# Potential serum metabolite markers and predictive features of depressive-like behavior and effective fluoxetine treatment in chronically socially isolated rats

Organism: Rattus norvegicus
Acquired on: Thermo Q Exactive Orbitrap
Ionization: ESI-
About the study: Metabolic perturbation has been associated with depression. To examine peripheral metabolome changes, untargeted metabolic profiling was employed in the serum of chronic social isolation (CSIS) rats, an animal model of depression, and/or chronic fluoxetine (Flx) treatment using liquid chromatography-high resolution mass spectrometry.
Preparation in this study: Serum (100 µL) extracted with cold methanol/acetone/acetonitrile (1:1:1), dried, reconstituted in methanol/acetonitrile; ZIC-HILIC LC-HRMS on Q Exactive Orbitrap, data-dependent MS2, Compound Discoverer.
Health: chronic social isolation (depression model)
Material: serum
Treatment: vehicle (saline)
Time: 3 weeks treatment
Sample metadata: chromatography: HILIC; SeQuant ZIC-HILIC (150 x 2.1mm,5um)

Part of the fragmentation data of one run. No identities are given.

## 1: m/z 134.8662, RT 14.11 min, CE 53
abundant (> 20 %): 134.8668, 75.0089. less abundant (5–20 %): 72.9933, 89.0252.

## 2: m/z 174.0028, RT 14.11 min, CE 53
abundant (> 20 %): 61.9883. less abundant (5–20 %): 98.2211.

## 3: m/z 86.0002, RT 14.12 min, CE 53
abundant (> 20 %): 86.0003, 67.3825, 74.9488, 68.7460, 52.4044, 69.5477.

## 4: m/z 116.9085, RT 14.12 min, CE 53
abundant (> 20 %): 71.0503, 99.9268, 103.4510, 70.6921, 56.4155.

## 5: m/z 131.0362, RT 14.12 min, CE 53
abundant (> 20 %): 85.0666, 87.0263, 51.2984.

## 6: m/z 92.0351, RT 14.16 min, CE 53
abundant (> 20 %): 92.0353. less abundant (5–20 %): 71.9268, 89.3051, 66.8936, 51.7274, 73.5727.

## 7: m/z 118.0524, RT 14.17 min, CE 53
abundant (> 20 %): 74.0250, 72.0091, 118.0523, 91.9763. less abundant (5–20 %): 51.0797.

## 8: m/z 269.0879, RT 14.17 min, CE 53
abundant (> 20 %): 89.0251, 202.5807, 107.6694, 50.2220, 68.5722, 56.1225.

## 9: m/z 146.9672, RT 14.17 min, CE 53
abundant (> 20 %): 61.9883. less abundant (5–20 %): 129.1486, 128.9460, 123.9474, 89.0252, 89.0785, 102.9499.

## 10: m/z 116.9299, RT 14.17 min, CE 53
abundant (> 20 %): 99.9271, 116.9301, 73.0299, 94.0560.

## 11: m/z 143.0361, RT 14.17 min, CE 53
abundant (> 20 %): 71.7030, 73.7676, 61.9019, 58.3928, 51.3088, 64.6292.

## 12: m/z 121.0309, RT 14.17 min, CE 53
abundant (> 20 %): 121.0311. less abundant (5–20 %): 55.2340, 61.0823, 59.8086, 77.4082.

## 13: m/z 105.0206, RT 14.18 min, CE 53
abundant (> 20 %): 59.0137, 56.7863, 66.3552.

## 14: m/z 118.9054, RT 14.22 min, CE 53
abundant (> 20 %): 66.8703, 76.9997, 66.8666, 59.7511.

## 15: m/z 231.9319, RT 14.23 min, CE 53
abundant (> 20 %): 99.9264, 159.0573, 122.9155, 68.6047, 131.7146, 194.5979, 88.5058, 53.5724.

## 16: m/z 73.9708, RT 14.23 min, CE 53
abundant (> 20 %): 62.5214, 73.9704, 68.8932, 52.6877, 50.4601.

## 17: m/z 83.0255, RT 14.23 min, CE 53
abundant (> 20 %): 83.0255, 79.0582, 71.9093, 60.8831, 53.6179, 51.5957.

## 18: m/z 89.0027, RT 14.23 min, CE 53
abundant (> 20 %): 71.0140, 87.0094.

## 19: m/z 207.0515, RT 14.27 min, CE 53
abundant (> 20 %): 112.1198, 132.3577, 101.7138, 51.4321, 57.9785, 55.4848.

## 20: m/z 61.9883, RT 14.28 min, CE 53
abundant (> 20 %): 61.9883.

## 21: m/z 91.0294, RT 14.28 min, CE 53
abundant (> 20 %): 91.0295, 63.8789, 59.5639, 65.0751. less abundant (5–20 %): 50.4986.

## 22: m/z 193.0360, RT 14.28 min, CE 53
abundant (> 20 %): 103.1616, 66.3478, 169.0785, 74.1325, 104.7475, 57.4284, 58.3609, 51.5412, 51.9793, 59.4962.

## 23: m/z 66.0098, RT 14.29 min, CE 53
abundant (> 20 %): 66.0098.

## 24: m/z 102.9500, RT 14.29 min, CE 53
abundant (> 20 %): 59.0137, 73.0296, 57.0344.

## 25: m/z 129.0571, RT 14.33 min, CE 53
abundant (> 20 %): 84.9435, 105.7149, 82.7811, 78.6458, 78.7376, 79.7655, 56.1324.

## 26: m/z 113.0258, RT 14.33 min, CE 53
abundant (> 20 %): 68.9957, 85.0300. less abundant (5–20 %): 91.9740, 113.0263.

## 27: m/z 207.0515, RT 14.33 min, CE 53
abundant (> 20 %): 91.9734, 191.9259, 123.9196, 204.8680, 188.2343, 141.1511.

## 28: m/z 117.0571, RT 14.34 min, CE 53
abundant (> 20 %): 99.9270, 95.0978, 63.9841, 54.0100.

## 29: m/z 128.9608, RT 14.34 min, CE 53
abundant (> 20 %): 84.9438, 104.8812, 81.6091, 63.3620, 69.5873.

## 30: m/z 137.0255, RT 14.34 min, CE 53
abundant (> 20 %): 93.0354. less abundant (5–20 %): 59.9052.

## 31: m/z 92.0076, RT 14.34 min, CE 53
abundant (> 20 %): 57.3804, 65.5682, 72.5466, 70.4110, 51.7029.

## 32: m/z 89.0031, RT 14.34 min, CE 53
abundant (> 20 %): 71.0139, 87.0093.

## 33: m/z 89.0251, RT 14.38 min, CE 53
abundant (> 20 %): 89.0251. low abundance (≤ 5 %): 71.0139, 87.0094.

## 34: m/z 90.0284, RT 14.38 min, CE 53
abundant (> 20 %): 90.0285. low abundance (≤ 5 %): 87.8953.

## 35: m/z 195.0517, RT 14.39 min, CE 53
abundant (> 20 %): 75.0090, 195.0513, 164.9762, 59.0136, 105.9557.

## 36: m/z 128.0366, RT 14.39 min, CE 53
abundant (> 20 %): 120.0325, 55.2403, 87.4522, 51.9050.

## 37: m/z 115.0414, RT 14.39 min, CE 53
abundant (> 20 %): 61.6970, 94.7555, 76.7364, 86.0900.

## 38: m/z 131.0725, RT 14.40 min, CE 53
abundant (> 20 %): 85.0662, 131.0732, 86.5176, 92.6979, 70.5884, 73.6242, 71.6595.

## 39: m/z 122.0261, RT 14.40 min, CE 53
abundant (> 20 %): 122.0263, 61.9882, 94.0304.

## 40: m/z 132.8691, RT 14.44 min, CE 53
abundant (> 20 %): 132.8691. less abundant (5–20 %): 121.7039, 74.9533, 80.8062, 73.9529, 72.4807, 60.1381, 61.8816.

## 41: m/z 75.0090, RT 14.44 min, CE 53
abundant (> 20 %): 75.0090. less abundant (5–20 %): 72.9934, 69.4757.

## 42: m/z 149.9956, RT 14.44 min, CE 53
abundant (> 20 %): 149.9954, 121.8480, 83.5522, 107.5381, 106.2894.

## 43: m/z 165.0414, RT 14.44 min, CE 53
abundant (> 20 %): 75.0091, 165.0417, 121.0088, 56.8899.

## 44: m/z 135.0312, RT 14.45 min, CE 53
abundant (> 20 %): 75.0089, 135.0311, 86.0174.

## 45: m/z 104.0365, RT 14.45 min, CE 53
abundant (> 20 %): 77.2644, 94.1912.

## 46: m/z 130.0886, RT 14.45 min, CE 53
abundant (> 20 %): 130.0890, 61.9882, 108.0822, 112.1369.

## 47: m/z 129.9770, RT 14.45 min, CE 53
abundant (> 20 %): 61.9883, 91.9744, 96.9720.

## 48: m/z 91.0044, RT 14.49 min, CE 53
abundant (> 20 %): 64.4081.

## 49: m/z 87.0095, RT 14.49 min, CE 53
abundant (> 20 %): 87.0094. less abundant (5–20 %): 60.3856, 65.6541, 75.7238, 58.0203.

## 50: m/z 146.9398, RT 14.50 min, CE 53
abundant (> 20 %): 61.9883. less abundant (5–20 %): 89.0251, 83.0277. low abundance (≤ 5 %): 87.9262.

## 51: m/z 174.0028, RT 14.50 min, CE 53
abundant (> 20 %): 61.9883. less abundant (5–20 %): 89.0251. low abundance (≤ 5 %): 86.8820, 92.2725, 71.4831, 72.1775, 60.6267.

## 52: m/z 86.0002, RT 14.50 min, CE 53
abundant (> 20 %): 86.0002, 75.9619, 73.9798, 69.0328.

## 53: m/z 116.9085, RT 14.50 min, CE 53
abundant (> 20 %): 99.9269, 73.0299, 110.0393, 51.0293.

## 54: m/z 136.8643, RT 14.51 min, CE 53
abundant (> 20 %): 93.0355, 136.8643, 112.8006, 99.9974, 108.6019. less abundant (5–20 %): 51.7741.

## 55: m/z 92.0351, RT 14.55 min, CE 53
abundant (> 20 %): 92.0352. less abundant (5–20 %): 51.1558, 85.4227, 85.0086, 65.1791.

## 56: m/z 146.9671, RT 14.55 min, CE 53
abundant (> 20 %): 61.9883. less abundant (5–20 %): 87.9262, 102.9505. low abundance (≤ 5 %): 89.7424, 119.3998, 107.4991, 60.4722, 63.6533.

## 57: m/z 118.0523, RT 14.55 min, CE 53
abundant (> 20 %): 74.0248, 72.0092, 69.3241.

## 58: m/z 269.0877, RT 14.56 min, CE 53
abundant (> 20 %): 89.0252, 91.9744, 238.1156, 117.8247, 52.6742, 99.3009, 56.1549.

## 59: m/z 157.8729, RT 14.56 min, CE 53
abundant (> 20 %): 57.9756. less abundant (5–20 %): 90.4182, 88.9841, 51.3148, 78.8254, 54.8328.

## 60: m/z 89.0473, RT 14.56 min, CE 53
abundant (> 20 %): 71.0140, 87.0092.
